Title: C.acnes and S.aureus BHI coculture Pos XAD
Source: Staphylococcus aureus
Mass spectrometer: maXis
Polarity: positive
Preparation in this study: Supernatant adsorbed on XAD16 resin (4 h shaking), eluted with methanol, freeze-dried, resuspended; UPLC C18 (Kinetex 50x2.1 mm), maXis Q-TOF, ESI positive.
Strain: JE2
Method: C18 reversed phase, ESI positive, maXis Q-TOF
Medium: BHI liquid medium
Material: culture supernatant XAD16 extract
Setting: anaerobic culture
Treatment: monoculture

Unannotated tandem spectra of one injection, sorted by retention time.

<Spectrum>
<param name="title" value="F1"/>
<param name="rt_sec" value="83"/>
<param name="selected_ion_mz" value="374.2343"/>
<mz_array>229.155 231.123 227.068 217.084 157.108 129.104 199.072 183.150 181.062 226.156</mz_array>
<intensity_array>1.000 0.435 0.303 0.211 0.194 0.187 0.167 0.157 0.155 0.125</intensity_array>
</Spectrum>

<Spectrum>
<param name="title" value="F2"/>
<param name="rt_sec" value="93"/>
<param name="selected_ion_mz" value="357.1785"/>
<mz_array>187.107 127.088 155.079 143.080 244.127 209.088 171.074 181.100 197.101 110.071</mz_array>
<intensity_array>1.000 0.358 0.349 0.331 0.276 0.243 0.241 0.153 0.152 0.122</intensity_array>
</Spectrum>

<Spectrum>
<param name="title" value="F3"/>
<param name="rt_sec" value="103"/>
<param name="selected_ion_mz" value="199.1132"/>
<mz_array>110.071 178.135 166.060 111.073 181.107 197.090 156.076 138.066 190.131 124.111</mz_array>
<intensity_array>1.000 0.093 0.088 0.068 0.066 0.064 0.061 0.041 0.034 0.022</intensity_array>
</Spectrum>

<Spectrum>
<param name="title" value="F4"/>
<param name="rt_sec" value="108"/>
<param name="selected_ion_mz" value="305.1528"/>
<mz_array>227.113 244.139 136.076 185.094 228.116 209.103 203.102 245.144 201.125 202.122</mz_array>
<intensity_array>1.000 0.760 0.240 0.116 0.113 0.101 0.093 0.092 0.078 0.046</intensity_array>
</Spectrum>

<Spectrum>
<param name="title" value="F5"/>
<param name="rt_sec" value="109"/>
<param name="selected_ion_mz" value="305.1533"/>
<mz_array>227.113 244.140 136.075 185.093 228.117 209.102 203.102 245.141 173.127 138.067</mz_array>
<intensity_array>1.000 0.614 0.258 0.141 0.133 0.127 0.114 0.093 0.090 0.059</intensity_array>
</Spectrum>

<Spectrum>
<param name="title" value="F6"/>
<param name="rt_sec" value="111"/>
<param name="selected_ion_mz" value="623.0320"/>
<mz_array>623.032 540.006 477.989 558.015 475.995 455.987 393.970 413.977 541.007 415.972</mz_array>
<intensity_array>1.000 0.929 0.414 0.321 0.228 0.191 0.186 0.142 0.121 0.114</intensity_array>
</Spectrum>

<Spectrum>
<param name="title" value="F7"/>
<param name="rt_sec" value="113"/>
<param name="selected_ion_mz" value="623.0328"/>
<mz_array>623.032 540.006 477.990 558.018 393.970 455.987 475.993 415.974 541.009 413.979</mz_array>
<intensity_array>1.000 0.938 0.379 0.330 0.223 0.193 0.189 0.137 0.125 0.120</intensity_array>
</Spectrum>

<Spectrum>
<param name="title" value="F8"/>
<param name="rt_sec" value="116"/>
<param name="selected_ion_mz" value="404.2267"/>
<mz_array>244.129 147.076 231.123 227.101 266.161 110.071 266.127 245.131 351.140 323.142</mz_array>
<intensity_array>1.000 0.355 0.276 0.258 0.175 0.118 0.117 0.113 0.107 0.106</intensity_array>
</Spectrum>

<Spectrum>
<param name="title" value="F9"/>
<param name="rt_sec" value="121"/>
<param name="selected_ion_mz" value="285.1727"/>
<mz_array>253.166 229.099 203.100 181.097 110.072 129.102 270.191 185.102 254.163 211.145</mz_array>
<intensity_array>1.000 0.539 0.537 0.313 0.275 0.253 0.225 0.207 0.205 0.163</intensity_array>
</Spectrum>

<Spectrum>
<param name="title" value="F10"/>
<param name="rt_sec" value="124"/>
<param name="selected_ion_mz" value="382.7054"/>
<mz_array>187.107 129.102 254.160 311.177 339.176 283.187 268.127 156.073 231.121 110.072</mz_array>
<intensity_array>1.000 0.395 0.258 0.231 0.216 0.208 0.191 0.184 0.183 0.177</intensity_array>
</Spectrum>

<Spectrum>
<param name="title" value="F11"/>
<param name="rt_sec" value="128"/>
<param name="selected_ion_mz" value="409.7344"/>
<mz_array>262.144 129.102 365.180 338.168 377.168 197.165 173.128 294.146 187.107 201.122</mz_array>
<intensity_array>1.000 0.850 0.804 0.550 0.423 0.413 0.393 0.372 0.357 0.246</intensity_array>
</Spectrum>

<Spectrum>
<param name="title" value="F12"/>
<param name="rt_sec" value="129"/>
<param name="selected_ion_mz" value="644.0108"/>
<mz_array>486.221 457.207 644.010 187.104 244.162 155.080 244.126 330.111 487.224 171.074</mz_array>
<intensity_array>1.000 0.706 0.596 0.431 0.420 0.397 0.394 0.385 0.383 0.343</intensity_array>
</Spectrum>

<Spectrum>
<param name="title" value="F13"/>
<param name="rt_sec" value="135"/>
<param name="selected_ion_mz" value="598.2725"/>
<mz_array>244.128 159.074 515.214 187.070 147.073 414.199 598.277 511.240 141.065 516.219</mz_array>
<intensity_array>1.000 0.419 0.351 0.306 0.254 0.214 0.210 0.192 0.185 0.157</intensity_array>
</Spectrum>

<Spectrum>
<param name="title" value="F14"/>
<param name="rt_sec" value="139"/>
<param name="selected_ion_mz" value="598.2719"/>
<mz_array>244.129 240.133 159.076 339.199 515.221 262.105 414.200 453.247 187.072 245.134</mz_array>
<intensity_array>1.000 0.670 0.478 0.419 0.374 0.323 0.323 0.294 0.246 0.224</intensity_array>
</Spectrum>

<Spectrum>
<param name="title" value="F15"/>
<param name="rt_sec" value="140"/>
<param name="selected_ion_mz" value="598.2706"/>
<mz_array>244.129 240.134 262.102 159.076 187.071 339.204 414.193 515.220 511.249 141.064</mz_array>
<intensity_array>1.000 0.452 0.371 0.353 0.351 0.342 0.291 0.286 0.258 0.237</intensity_array>
</Spectrum>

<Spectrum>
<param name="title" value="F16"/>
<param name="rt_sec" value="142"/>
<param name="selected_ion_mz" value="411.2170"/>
<mz_array>187.108 155.081 368.206 311.179 188.109 294.162 228.133 127.086 340.211 244.130</mz_array>
<intensity_array>1.000 0.226 0.226 0.196 0.184 0.114 0.112 0.111 0.105 0.102</intensity_array>
</Spectrum>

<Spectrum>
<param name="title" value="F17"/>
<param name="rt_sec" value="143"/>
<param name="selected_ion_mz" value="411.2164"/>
<mz_array>187.107 368.203 155.081 127.084 228.133 244.128 311.188 219.134 188.110 340.207</mz_array>
<intensity_array>1.000 0.196 0.163 0.141 0.118 0.114 0.109 0.104 0.091 0.073</intensity_array>
</Spectrum>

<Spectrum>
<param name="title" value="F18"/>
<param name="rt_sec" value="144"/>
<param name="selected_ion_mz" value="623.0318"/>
<mz_array>623.032 540.006 477.988 558.017 475.994 393.972 455.984 413.975 541.010 415.970</mz_array>
<intensity_array>1.000 0.903 0.385 0.305 0.229 0.203 0.145 0.140 0.135 0.115</intensity_array>
</Spectrum>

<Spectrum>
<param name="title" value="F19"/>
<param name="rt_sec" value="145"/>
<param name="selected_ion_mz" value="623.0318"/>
<mz_array>540.006 623.033 477.988 558.016 455.986 475.994 393.970 415.972 413.976 541.005</mz_array>
<intensity_array>1.000 0.996 0.370 0.327 0.234 0.215 0.210 0.153 0.142 0.114</intensity_array>
</Spectrum>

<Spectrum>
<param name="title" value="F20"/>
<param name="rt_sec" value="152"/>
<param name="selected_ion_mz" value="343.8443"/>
<mz_array>110.071 244.165 217.132 266.159 129.101 341.180 147.113 120.080 240.128 226.155</mz_array>
<intensity_array>1.000 0.779 0.316 0.303 0.286 0.268 0.256 0.202 0.183 0.170</intensity_array>
</Spectrum>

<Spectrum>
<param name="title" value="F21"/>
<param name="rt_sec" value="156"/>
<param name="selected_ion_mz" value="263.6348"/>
<mz_array>110.071 227.114 209.103 143.117 244.164 251.151 166.059 181.108 156.078 228.113</mz_array>
<intensity_array>1.000 0.751 0.182 0.151 0.132 0.112 0.099 0.098 0.094 0.086</intensity_array>
</Spectrum>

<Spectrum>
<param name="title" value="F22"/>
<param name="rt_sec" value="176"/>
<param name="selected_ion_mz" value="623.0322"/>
<mz_array>540.006 623.033 477.990 558.014 393.969 475.993 455.986 415.972 413.978 331.954</mz_array>
<intensity_array>1.000 0.863 0.345 0.344 0.207 0.206 0.199 0.174 0.153 0.116</intensity_array>
</Spectrum>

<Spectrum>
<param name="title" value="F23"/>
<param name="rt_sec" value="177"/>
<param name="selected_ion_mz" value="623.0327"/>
<mz_array>623.032 540.007 477.989 558.018 475.993 393.972 455.987 413.977 415.971 541.011</mz_array>
<intensity_array>1.000 0.996 0.436 0.346 0.223 0.216 0.177 0.142 0.141 0.132</intensity_array>
</Spectrum>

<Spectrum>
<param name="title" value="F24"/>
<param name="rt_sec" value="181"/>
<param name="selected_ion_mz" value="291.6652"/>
<mz_array>181.097 136.075 215.139 129.101 240.134 247.105 110.071 131.081 107.049 182.102</mz_array>
<intensity_array>1.000 0.436 0.429 0.392 0.323 0.169 0.135 0.124 0.101 0.096</intensity_array>
</Spectrum>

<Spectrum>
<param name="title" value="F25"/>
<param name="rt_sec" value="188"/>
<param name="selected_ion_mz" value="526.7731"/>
<mz_array>203.101 223.156 341.221 110.072 361.197 251.149 166.056 204.103 379.207 178.133</mz_array>
<intensity_array>1.000 0.321 0.192 0.151 0.150 0.106 0.085 0.081 0.072 0.071</intensity_array>
</Spectrum>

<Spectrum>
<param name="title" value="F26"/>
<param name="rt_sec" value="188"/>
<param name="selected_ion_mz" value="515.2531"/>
<mz_array>302.132 129.101 110.071 270.192 244.128 186.122 155.081 231.123 244.166 127.087</mz_array>
<intensity_array>1.000 0.842 0.612 0.561 0.501 0.490 0.395 0.319 0.312 0.279</intensity_array>
</Spectrum>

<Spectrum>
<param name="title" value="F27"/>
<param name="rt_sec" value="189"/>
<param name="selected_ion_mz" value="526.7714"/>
<mz_array>203.102 223.155 251.149 110.070 341.217 204.105 361.194 244.164 240.134 166.051</mz_array>
<intensity_array>1.000 0.318 0.243 0.189 0.174 0.135 0.130 0.100 0.078 0.076</intensity_array>
</Spectrum>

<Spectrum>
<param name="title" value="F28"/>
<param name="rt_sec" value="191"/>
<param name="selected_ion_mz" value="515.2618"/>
<mz_array>302.133 244.127 129.102 244.164 313.150 270.191 110.071 231.124 155.080 147.075</mz_array>
<intensity_array>1.000 0.980 0.765 0.611 0.436 0.425 0.417 0.384 0.380 0.274</intensity_array>
</Spectrum>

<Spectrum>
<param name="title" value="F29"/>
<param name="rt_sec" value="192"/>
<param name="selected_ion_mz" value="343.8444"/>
<mz_array>110.071 244.166 147.112 266.159 129.101 217.131 120.081 341.183 240.130 226.152</mz_array>
<intensity_array>1.000 0.869 0.328 0.321 0.319 0.314 0.282 0.233 0.181 0.156</intensity_array>
</Spectrum>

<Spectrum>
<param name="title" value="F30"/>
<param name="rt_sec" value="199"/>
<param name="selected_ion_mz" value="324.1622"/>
<mz_array>272.135 273.138 229.155 183.149 213.086 200.149 271.150 255.108 231.123 210.088</mz_array>
<intensity_array>1.000 0.119 0.089 0.086 0.078 0.077 0.059 0.055 0.055 0.050</intensity_array>
</Spectrum>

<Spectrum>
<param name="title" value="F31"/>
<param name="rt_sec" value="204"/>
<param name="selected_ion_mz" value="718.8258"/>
<mz_array>654.796 718.823 655.296 244.127 300.119 655.800 681.317 415.145 171.075 414.198</mz_array>
<intensity_array>1.000 0.695 0.639 0.597 0.554 0.320 0.318 0.312 0.309 0.286</intensity_array>
</Spectrum>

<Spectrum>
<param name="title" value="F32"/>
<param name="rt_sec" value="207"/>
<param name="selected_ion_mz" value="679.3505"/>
<mz_array>436.230 679.344 244.128 266.124 408.235 110.071 323.146 457.204 155.091 249.096</mz_array>
<intensity_array>1.000 0.866 0.827 0.807 0.552 0.390 0.377 0.340 0.331 0.279</intensity_array>
</Spectrum>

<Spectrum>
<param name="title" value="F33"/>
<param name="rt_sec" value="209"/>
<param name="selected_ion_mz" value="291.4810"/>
<mz_array>110.071 227.114 129.101 143.082 209.102 156.077 183.148 228.116 120.078 251.153</mz_array>
<intensity_array>1.000 0.665 0.601 0.211 0.149 0.109 0.105 0.089 0.085 0.078</intensity_array>
</Spectrum>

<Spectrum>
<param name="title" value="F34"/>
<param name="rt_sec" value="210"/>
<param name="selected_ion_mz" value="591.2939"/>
<mz_array>332.143 223.154 251.149 110.071 185.091 591.297 235.092 333.150 157.097 430.228</mz_array>
<intensity_array>1.000 0.478 0.314 0.270 0.267 0.219 0.200 0.151 0.147 0.133</intensity_array>
</Spectrum>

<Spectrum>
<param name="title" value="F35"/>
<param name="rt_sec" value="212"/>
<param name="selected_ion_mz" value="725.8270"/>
<mz_array>511.250 187.107 454.228 357.176 616.294 563.772 512.255 644.801 725.829 244.130</mz_array>
<intensity_array>1.000 0.902 0.888 0.619 0.485 0.426 0.300 0.269 0.252 0.247</intensity_array>
</Spectrum>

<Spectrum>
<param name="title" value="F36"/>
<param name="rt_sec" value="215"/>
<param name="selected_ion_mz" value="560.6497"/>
<mz_array>217.118 157.133 373.206 171.076 129.101 218.120 185.128 284.160 244.129 226.154</mz_array>
<intensity_array>1.000 0.479 0.236 0.142 0.117 0.099 0.097 0.085 0.073 0.070</intensity_array>
</Spectrum>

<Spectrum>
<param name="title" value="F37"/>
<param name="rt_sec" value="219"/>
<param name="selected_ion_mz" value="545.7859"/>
<mz_array>203.102 260.124 155.081 373.171 242.113 127.086 366.693 545.786 204.105 311.182</mz_array>
<intensity_array>1.000 0.582 0.361 0.260 0.214 0.212 0.168 0.148 0.091 0.078</intensity_array>
</Spectrum>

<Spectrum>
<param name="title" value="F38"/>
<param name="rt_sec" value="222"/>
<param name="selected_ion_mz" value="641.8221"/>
<mz_array>314.170 217.118 641.823 269.106 315.173 380.171 397.164 485.239 363.177 573.313</mz_array>
<intensity_array>1.000 0.344 0.205 0.193 0.168 0.163 0.162 0.110 0.102 0.081</intensity_array>
</Spectrum>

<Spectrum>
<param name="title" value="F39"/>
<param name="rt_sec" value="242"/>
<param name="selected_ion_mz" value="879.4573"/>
<mz_array>454.229 879.458 511.251 455.232 357.176 721.388 244.129 512.254 523.288 155.081</mz_array>
<intensity_array>1.000 0.735 0.493 0.250 0.156 0.125 0.124 0.122 0.105 0.097</intensity_array>
</Spectrum>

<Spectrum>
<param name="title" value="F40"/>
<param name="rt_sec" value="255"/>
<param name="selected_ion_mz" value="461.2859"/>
<mz_array>223.155 110.071 251.149 178.133 224.156 183.148 206.128 252.152 211.143 138.065</mz_array>
<intensity_array>1.000 0.569 0.521 0.318 0.118 0.096 0.087 0.074 0.067 0.056</intensity_array>
</Spectrum>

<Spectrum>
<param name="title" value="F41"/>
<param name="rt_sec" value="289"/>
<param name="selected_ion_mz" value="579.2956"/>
<mz_array>229.154 320.159 230.158 185.164 534.217 212.103 183.150 309.145 373.172 287.133</mz_array>
<intensity_array>1.000 0.222 0.144 0.128 0.106 0.104 0.080 0.078 0.068 0.067</intensity_array>
</Spectrum>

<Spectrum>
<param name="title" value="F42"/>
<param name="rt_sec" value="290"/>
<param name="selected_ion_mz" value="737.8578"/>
<mz_array>213.123 214.125 229.153 200.139 228.133 212.103 638.351 312.190 440.250 183.149</mz_array>
<intensity_array>1.000 0.120 0.100 0.046 0.041 0.041 0.040 0.031 0.030 0.030</intensity_array>
</Spectrum>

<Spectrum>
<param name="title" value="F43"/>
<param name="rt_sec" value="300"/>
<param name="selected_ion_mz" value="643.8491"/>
<mz_array>244.129 344.181 583.323 229.154 227.102 166.053 245.129 325.186 505.233 279.136</mz_array>
<intensity_array>1.000 0.373 0.353 0.300 0.277 0.250 0.176 0.174 0.153 0.148</intensity_array>
</Spectrum>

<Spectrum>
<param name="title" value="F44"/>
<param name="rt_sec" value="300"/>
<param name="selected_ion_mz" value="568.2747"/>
<mz_array>344.180 186.123 227.102 199.107 171.148 455.264 284.123 230.113 199.143 397.207</mz_array>
<intensity_array>1.000 0.749 0.610 0.541 0.461 0.411 0.406 0.362 0.313 0.310</intensity_array>
</Spectrum>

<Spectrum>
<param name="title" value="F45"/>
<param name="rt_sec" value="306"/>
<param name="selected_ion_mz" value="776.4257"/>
<mz_array>245.112 725.419 583.322 707.407 230.112 726.421 331.160 246.115 584.325 626.351</mz_array>
<intensity_array>1.000 0.295 0.258 0.131 0.122 0.120 0.109 0.108 0.101 0.099</intensity_array>
</Spectrum>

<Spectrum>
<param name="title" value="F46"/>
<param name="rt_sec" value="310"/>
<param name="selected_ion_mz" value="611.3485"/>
<mz_array>245.113 583.323 296.196 344.181 199.144 197.127 455.264 342.180 229.154 395.266</mz_array>
<intensity_array>1.000 0.259 0.179 0.168 0.152 0.150 0.132 0.132 0.122 0.108</intensity_array>
</Spectrum>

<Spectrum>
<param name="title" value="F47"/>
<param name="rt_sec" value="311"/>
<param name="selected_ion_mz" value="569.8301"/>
<mz_array>245.113 358.197 227.102 455.264 171.149 342.180 213.160 199.106 229.154 472.291</mz_array>
<intensity_array>1.000 0.477 0.455 0.411 0.390 0.362 0.314 0.273 0.257 0.236</intensity_array>
</Spectrum>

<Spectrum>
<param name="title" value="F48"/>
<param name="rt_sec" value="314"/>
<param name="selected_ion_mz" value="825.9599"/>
<mz_array>344.180 725.418 583.323 227.102 726.421 707.405 244.129 345.183 626.348 230.114</mz_array>
<intensity_array>1.000 0.563 0.348 0.232 0.230 0.230 0.215 0.186 0.182 0.157</intensity_array>
</Spectrum>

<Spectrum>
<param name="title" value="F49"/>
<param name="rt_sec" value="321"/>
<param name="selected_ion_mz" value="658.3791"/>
<mz_array>245.113 583.323 342.180 455.265 332.144 584.328 246.117 472.292 655.390 211.143</mz_array>
<intensity_array>1.000 0.352 0.164 0.155 0.128 0.128 0.125 0.086 0.076 0.069</intensity_array>
</Spectrum>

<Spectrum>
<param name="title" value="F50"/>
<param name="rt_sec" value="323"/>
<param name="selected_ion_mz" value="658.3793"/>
<mz_array>245.112 332.144 583.323 229.154 455.264 342.180 246.115 584.327 472.290 333.146</mz_array>
<intensity_array>1.000 0.439 0.344 0.284 0.154 0.150 0.139 0.106 0.095 0.094</intensity_array>
</Spectrum>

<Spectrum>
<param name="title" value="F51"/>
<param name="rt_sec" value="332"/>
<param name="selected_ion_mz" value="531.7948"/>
<mz_array>215.138 272.159 169.133 229.155 183.112 197.128 216.141 308.195 409.246 356.162</mz_array>
<intensity_array>1.000 0.293 0.265 0.203 0.190 0.179 0.119 0.102 0.101 0.091</intensity_array>
</Spectrum>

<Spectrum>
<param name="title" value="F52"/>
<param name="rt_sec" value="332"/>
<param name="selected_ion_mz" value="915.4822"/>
<mz_array>383.227 245.113 627.350 274.090 583.323 384.230 204.087 289.153 628.351 229.154</mz_array>
<intensity_array>1.000 0.619 0.425 0.297 0.223 0.195 0.191 0.167 0.160 0.145</intensity_array>
</Spectrum>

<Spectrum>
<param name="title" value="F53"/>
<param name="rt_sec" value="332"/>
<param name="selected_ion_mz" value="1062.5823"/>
<mz_array>638.350 852.483 853.489 639.356 848.451 537.304 409.243 215.139 849.455 620.344</mz_array>
<intensity_array>1.000 0.817 0.362 0.347 0.301 0.298 0.241 0.221 0.178 0.161</intensity_array>
</Spectrum>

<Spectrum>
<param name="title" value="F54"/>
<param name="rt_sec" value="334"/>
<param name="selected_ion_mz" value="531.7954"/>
<mz_array>215.138 229.153 183.112 216.141 308.196 409.242 211.143 391.233 183.148 275.173</mz_array>
<intensity_array>1.000 0.293 0.173 0.147 0.129 0.116 0.092 0.085 0.077 0.075</intensity_array>
</Spectrum>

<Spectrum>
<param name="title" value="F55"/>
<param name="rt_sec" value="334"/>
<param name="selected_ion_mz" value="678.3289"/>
<mz_array>229.154 440.250 534.219 212.102 199.071 647.303 230.158 270.108 244.129 167.081</mz_array>
<intensity_array>1.000 0.231 0.208 0.197 0.196 0.149 0.125 0.110 0.075 0.070</intensity_array>
</Spectrum>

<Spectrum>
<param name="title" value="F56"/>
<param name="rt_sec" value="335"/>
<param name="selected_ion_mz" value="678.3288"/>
<mz_array>229.154 534.221 440.249 199.071 212.103 230.157 244.129 647.301 270.106 516.208</mz_array>
<intensity_array>1.000 0.243 0.225 0.211 0.179 0.148 0.138 0.136 0.111 0.089</intensity_array>
</Spectrum>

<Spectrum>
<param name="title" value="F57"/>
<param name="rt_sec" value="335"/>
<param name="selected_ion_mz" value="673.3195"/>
<mz_array>244.128 267.133 147.076 245.131 227.101 268.136 226.119 229.155</mz_array>
<intensity_array>1.000 0.260 0.161 0.127 0.069 0.051 0.025 0.024</intensity_array>
</Spectrum>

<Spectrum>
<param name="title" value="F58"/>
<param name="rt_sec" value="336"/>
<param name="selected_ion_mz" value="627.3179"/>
<mz_array>340.130 217.136 425.223 209.090 181.097 341.132 229.151 625.377 104.052 211.142</mz_array>
<intensity_array>1.000 0.573 0.278 0.254 0.235 0.188 0.169 0.158 0.138 0.127</intensity_array>
</Spectrum>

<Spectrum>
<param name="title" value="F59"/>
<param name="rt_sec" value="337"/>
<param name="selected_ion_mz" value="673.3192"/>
<mz_array>244.129 267.133 147.076 245.131 227.101 268.136 130.050 229.154</mz_array>
<intensity_array>1.000 0.253 0.183 0.115 0.070 0.036 0.026 0.022</intensity_array>
</Spectrum>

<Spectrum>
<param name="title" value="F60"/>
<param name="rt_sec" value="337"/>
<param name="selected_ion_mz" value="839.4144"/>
<mz_array>284.124 397.209 643.332 496.275 369.214 245.114 644.332 398.212 155.080 229.153</mz_array>
<intensity_array>1.000 0.596 0.517 0.319 0.220 0.198 0.177 0.156 0.151 0.136</intensity_array>
</Spectrum>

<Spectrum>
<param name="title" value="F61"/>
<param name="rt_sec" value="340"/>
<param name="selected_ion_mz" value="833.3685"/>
<mz_array>260.124 411.187 340.149 383.192 261.126 136.076 412.190 185.092 225.122 326.206</mz_array>
<intensity_array>1.000 0.448 0.323 0.193 0.145 0.115 0.094 0.085 0.069 0.069</intensity_array>
</Spectrum>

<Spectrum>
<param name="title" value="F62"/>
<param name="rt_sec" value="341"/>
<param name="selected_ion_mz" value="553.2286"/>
<mz_array>229.154 166.085 231.113 277.117 230.157 209.091 120.080 183.147 181.096 230.111</mz_array>
<intensity_array>1.000 0.359 0.229 0.187 0.178 0.143 0.133 0.131 0.098 0.055</intensity_array>
</Spectrum>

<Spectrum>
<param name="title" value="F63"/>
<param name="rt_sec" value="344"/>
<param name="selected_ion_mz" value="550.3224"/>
<mz_array>229.154 183.149 230.154 197.127 120.080 245.120 322.172 227.110 181.096 342.180</mz_array>
<intensity_array>1.000 0.290 0.160 0.158 0.147 0.129 0.098 0.091 0.089 0.086</intensity_array>
</Spectrum>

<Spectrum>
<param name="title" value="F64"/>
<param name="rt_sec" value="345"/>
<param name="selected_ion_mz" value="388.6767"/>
<mz_array>203.102 197.128 136.075 340.149 225.122 185.091 198.131 204.106 341.153 159.075</mz_array>
<intensity_array>1.000 0.980 0.670 0.575 0.434 0.118 0.111 0.088 0.076 0.074</intensity_array>
</Spectrum>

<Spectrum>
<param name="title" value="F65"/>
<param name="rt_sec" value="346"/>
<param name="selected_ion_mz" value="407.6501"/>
<mz_array>197.126 364.133 293.151 204.136 225.122 247.088 238.077 198.133 358.071 317.081</mz_array>
<intensity_array>1.000 0.452 0.427 0.342 0.213 0.183 0.161 0.145 0.140 0.138</intensity_array>
</Spectrum>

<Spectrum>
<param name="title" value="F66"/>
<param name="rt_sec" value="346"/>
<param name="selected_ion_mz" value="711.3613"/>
<mz_array>428.213 429.215 331.160 323.170 698.385 229.153 673.338 599.319 226.118 526.271</mz_array>
<intensity_array>1.000 0.214 0.202 0.195 0.167 0.164 0.161 0.131 0.100 0.096</intensity_array>
</Spectrum>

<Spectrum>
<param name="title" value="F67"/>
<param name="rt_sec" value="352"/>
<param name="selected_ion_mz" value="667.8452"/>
<mz_array>341.180 244.128 622.026 342.184 229.153 665.327 278.149 526.269 120.082 599.317</mz_array>
<intensity_array>1.000 0.660 0.387 0.181 0.145 0.130 0.100 0.082 0.078 0.077</intensity_array>
</Spectrum>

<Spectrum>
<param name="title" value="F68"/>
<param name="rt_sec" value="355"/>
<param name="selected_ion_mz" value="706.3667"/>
<mz_array>230.113 411.223 383.227 365.218 337.222 609.339 594.324 231.115 574.287 412.226</mz_array>
<intensity_array>1.000 0.399 0.278 0.232 0.207 0.179 0.178 0.124 0.123 0.099</intensity_array>
</Spectrum>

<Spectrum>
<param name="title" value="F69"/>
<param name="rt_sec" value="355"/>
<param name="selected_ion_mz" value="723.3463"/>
<mz_array>229.154 439.290 440.251 212.102 289.102 534.216 360.139 440.291 230.156 280.199</mz_array>
<intensity_array>1.000 0.401 0.345 0.234 0.170 0.167 0.161 0.150 0.131 0.111</intensity_array>
</Spectrum>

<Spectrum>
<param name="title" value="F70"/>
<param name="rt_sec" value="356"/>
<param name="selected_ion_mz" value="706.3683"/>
<mz_array>230.112 411.223 365.216 383.227 337.221 594.324 609.338 574.286 231.117 312.154</mz_array>
<intensity_array>1.000 0.438 0.261 0.255 0.200 0.174 0.157 0.125 0.120 0.103</intensity_array>
</Spectrum>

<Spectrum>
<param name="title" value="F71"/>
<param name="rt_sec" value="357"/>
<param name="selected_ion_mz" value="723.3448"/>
<mz_array>229.154 440.250 212.102 289.102 534.219 360.139 439.289 230.158 441.252 720.360</mz_array>
<intensity_array>1.000 0.358 0.240 0.187 0.165 0.160 0.146 0.105 0.091 0.073</intensity_array>
</Spectrum>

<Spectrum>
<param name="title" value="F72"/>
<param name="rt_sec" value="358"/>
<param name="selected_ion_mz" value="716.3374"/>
<mz_array>229.154 217.119 230.112 440.247 275.087 212.103 439.288 481.266 245.112 346.123</mz_array>
<intensity_array>1.000 0.312 0.293 0.289 0.252 0.206 0.169 0.160 0.152 0.149</intensity_array>
</Spectrum>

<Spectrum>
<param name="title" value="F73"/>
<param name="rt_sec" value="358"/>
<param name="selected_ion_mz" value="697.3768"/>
<mz_array>267.133 217.118 380.218 229.154 245.115 183.149 244.128 268.132 318.164 120.082</mz_array>
<intensity_array>1.000 0.796 0.258 0.214 0.201 0.185 0.180 0.155 0.151 0.150</intensity_array>
</Spectrum>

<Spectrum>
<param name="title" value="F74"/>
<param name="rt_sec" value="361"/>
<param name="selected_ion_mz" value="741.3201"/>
<mz_array>195.075 167.081 229.154 244.129 381.155 212.102 353.161 229.119 496.188 244.090</mz_array>
<intensity_array>1.000 0.503 0.439 0.224 0.223 0.200 0.192 0.157 0.152 0.119</intensity_array>
</Spectrum>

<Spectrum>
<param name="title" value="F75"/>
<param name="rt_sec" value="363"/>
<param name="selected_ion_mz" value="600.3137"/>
<mz_array>247.117 183.149 275.113 211.144 229.153 217.132 248.118 245.126 136.075 383.228</mz_array>
<intensity_array>1.000 0.390 0.378 0.356 0.260 0.215 0.134 0.134 0.103 0.089</intensity_array>
</Spectrum>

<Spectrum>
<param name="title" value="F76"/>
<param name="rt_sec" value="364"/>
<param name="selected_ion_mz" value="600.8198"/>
<mz_array>383.228 229.154 411.224 247.117 384.233 275.113 211.143 286.173 245.128 183.148</mz_array>
<intensity_array>1.000 0.713 0.313 0.305 0.238 0.231 0.214 0.212 0.207 0.202</intensity_array>
</Spectrum>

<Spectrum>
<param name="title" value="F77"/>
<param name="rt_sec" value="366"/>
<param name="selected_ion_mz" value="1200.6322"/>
<mz_array>383.228 627.350 628.354 384.232 574.285 411.224 229.154 790.410 399.206 791.416</mz_array>
<intensity_array>1.000 0.624 0.268 0.200 0.185 0.158 0.128 0.091 0.075 0.064</intensity_array>
</Spectrum>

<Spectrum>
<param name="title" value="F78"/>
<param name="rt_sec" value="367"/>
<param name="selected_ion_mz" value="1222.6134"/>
<mz_array>1222.618 383.224 440.247 627.351 628.358 384.228 245.113 229.152 574.287 769.349</mz_array>
<intensity_array>1.000 0.680 0.436 0.306 0.303 0.302 0.247 0.203 0.175 0.162</intensity_array>
</Spectrum>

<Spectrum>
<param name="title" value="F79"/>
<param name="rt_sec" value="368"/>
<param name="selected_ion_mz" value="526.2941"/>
<mz_array>245.114 342.178 197.164 455.268 225.159 246.117 120.080 523.257 427.271 343.184</mz_array>
<intensity_array>1.000 0.383 0.319 0.266 0.212 0.182 0.166 0.133 0.131 0.129</intensity_array>
</Spectrum>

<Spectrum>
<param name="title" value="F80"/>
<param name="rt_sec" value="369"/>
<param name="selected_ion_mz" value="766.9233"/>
<mz_array>344.181 508.276 409.207 583.324 607.345 509.280 381.213 227.102 480.280 584.326</mz_array>
<intensity_array>1.000 0.929 0.762 0.642 0.393 0.311 0.280 0.263 0.226 0.196</intensity_array>
</Spectrum>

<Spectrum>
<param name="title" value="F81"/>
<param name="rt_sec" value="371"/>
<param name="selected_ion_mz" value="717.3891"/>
<mz_array>245.113 583.324 409.207 508.276 381.213 584.325 607.344 509.280 455.266 246.117</mz_array>
<intensity_array>1.000 0.439 0.435 0.426 0.170 0.153 0.152 0.150 0.140 0.125</intensity_array>
</Spectrum>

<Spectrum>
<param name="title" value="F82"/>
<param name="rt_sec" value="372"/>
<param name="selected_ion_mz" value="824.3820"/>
<mz_array>229.154 440.249 491.176 562.212 534.219 212.103 473.166 492.181 647.306 230.156</mz_array>
<intensity_array>1.000 0.629 0.573 0.359 0.281 0.174 0.169 0.165 0.157 0.141</intensity_array>
</Spectrum>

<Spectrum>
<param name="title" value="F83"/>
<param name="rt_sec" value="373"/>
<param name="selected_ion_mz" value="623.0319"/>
<mz_array>540.007 623.033 477.990 558.017 475.992 455.986 393.971 541.009 415.972 331.954</mz_array>
<intensity_array>1.000 0.986 0.409 0.314 0.208 0.185 0.180 0.138 0.123 0.109</intensity_array>
</Spectrum>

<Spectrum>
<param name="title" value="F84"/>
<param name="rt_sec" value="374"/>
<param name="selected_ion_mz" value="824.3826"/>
<mz_array>229.154 491.176 440.251 562.216 534.219 473.168 212.103 647.306 492.181 288.117</mz_array>
<intensity_array>1.000 0.566 0.494 0.344 0.235 0.208 0.198 0.166 0.136 0.126</intensity_array>
</Spectrum>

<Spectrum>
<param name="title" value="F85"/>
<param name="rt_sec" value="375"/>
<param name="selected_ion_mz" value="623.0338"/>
<mz_array>623.032 540.005 558.019 477.988 475.992 393.971 455.986 541.009 413.975 331.953</mz_array>
<intensity_array>1.000 0.915 0.323 0.315 0.205 0.181 0.173 0.142 0.138 0.112</intensity_array>
</Spectrum>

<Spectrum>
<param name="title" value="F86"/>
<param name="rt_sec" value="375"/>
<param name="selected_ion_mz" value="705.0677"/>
<mz_array>245.111 229.154 226.154 583.321 244.127 230.114 440.248 342.177 584.327 254.148</mz_array>
<intensity_array>1.000 0.507 0.284 0.211 0.154 0.152 0.149 0.144 0.142 0.136</intensity_array>
</Spectrum>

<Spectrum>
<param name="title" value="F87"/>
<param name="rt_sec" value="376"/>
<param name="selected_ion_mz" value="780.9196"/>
<mz_array>344.181 536.271 437.205 583.324 229.155 227.101 244.128 537.280 508.274 245.114</mz_array>
<intensity_array>1.000 0.706 0.685 0.618 0.443 0.406 0.390 0.348 0.287 0.283</intensity_array>
</Spectrum>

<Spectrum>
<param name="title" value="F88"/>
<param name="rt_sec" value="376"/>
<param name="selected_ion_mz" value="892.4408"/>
<mz_array>643.330 250.119 222.121 397.206 284.124 496.276 644.339 215.139 229.153 205.094</mz_array>
<intensity_array>1.000 0.872 0.833 0.572 0.442 0.392 0.302 0.254 0.246 0.241</intensity_array>
</Spectrum>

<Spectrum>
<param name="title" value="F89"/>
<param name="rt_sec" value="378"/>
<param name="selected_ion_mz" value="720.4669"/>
<mz_array>244.128 281.220 253.227 229.154 245.129 378.275 477.342 440.249 169.134 282.225</mz_array>
<intensity_array>1.000 0.489 0.316 0.181 0.155 0.141 0.120 0.120 0.108 0.076</intensity_array>
</Spectrum>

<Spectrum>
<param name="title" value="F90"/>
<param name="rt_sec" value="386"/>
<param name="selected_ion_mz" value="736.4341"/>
<mz_array>406.193 407.197 307.126 244.127 408.197 229.155</mz_array>
<intensity_array>1.000 0.228 0.148 0.036 0.034 0.031</intensity_array>
</Spectrum>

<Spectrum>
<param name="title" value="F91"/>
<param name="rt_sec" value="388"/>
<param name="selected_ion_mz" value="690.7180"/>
<mz_array>245.111 229.153 583.326 406.192 215.136 212.102 584.328 342.187 133.082 455.265</mz_array>
<intensity_array>1.000 0.654 0.424 0.293 0.204 0.201 0.147 0.119 0.118 0.115</intensity_array>
</Spectrum>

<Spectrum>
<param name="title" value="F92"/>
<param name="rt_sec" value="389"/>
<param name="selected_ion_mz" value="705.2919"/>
<mz_array>375.137 428.214 331.161 229.153 195.109 212.139 376.142 216.095 429.213 245.116</mz_array>
<intensity_array>1.000 0.596 0.488 0.361 0.234 0.179 0.172 0.167 0.160 0.156</intensity_array>
</Spectrum>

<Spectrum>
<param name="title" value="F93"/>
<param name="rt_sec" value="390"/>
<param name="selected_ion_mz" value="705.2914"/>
<mz_array>375.137 428.215 229.152 331.160 226.119 323.168 212.143 376.140 244.127 429.214</mz_array>
<intensity_array>1.000 0.801 0.725 0.638 0.334 0.333 0.283 0.266 0.261 0.233</intensity_array>
</Spectrum>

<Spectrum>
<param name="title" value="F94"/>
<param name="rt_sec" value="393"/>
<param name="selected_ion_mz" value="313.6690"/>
<mz_array>273.134 206.057 274.137 301.129 116.068 156.102 178.060 302.131 205.073 211.143</mz_array>
<intensity_array>1.000 0.249 0.170 0.129 0.112 0.095 0.066 0.050 0.046 0.039</intensity_array>
</Spectrum>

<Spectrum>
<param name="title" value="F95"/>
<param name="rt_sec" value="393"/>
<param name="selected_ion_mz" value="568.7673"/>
<mz_array>186.122 284.126 231.098 397.206 312.154 229.156 201.124 369.215 330.170 285.128</mz_array>
<intensity_array>1.000 0.802 0.583 0.515 0.421 0.420 0.307 0.295 0.294 0.192</intensity_array>
</Spectrum>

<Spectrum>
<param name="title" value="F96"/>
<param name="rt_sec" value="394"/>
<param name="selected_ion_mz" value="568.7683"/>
<mz_array>186.123 284.124 397.205 369.209 229.153 230.116 169.098 312.154 214.121 496.272</mz_array>
<intensity_array>1.000 0.512 0.386 0.250 0.241 0.219 0.210 0.208 0.173 0.168</intensity_array>
</Spectrum>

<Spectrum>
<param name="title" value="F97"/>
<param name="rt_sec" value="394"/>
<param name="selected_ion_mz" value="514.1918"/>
<mz_array>167.081 195.076 245.110 243.101 120.079 217.129 147.077 342.175 98.028 168.085</mz_array>
<intensity_array>1.000 0.472 0.207 0.129 0.108 0.101 0.097 0.095 0.090 0.087</intensity_array>
</Spectrum>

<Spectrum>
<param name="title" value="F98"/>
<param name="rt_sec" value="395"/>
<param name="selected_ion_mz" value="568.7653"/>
<mz_array>186.123 284.124 201.122 397.208 312.155 214.118 369.213 496.276 187.127 127.087</mz_array>
<intensity_array>1.000 0.517 0.406 0.362 0.295 0.200 0.167 0.147 0.135 0.126</intensity_array>
</Spectrum>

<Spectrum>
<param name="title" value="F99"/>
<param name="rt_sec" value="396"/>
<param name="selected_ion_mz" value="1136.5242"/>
<mz_array>1136.527 923.414 825.436 924.414 496.277 397.210 709.393 826.442 610.325 925.417</mz_array>
<intensity_array>1.000 0.845 0.623 0.443 0.352 0.334 0.286 0.267 0.244 0.221</intensity_array>
</Spectrum>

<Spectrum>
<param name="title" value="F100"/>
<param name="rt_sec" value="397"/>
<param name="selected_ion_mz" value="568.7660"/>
<mz_array>186.123 284.124 201.123 397.208 312.154 214.119 369.213 169.098 141.102 496.275</mz_array>
<intensity_array>1.000 0.620 0.316 0.314 0.272 0.183 0.171 0.145 0.109 0.106</intensity_array>
</Spectrum>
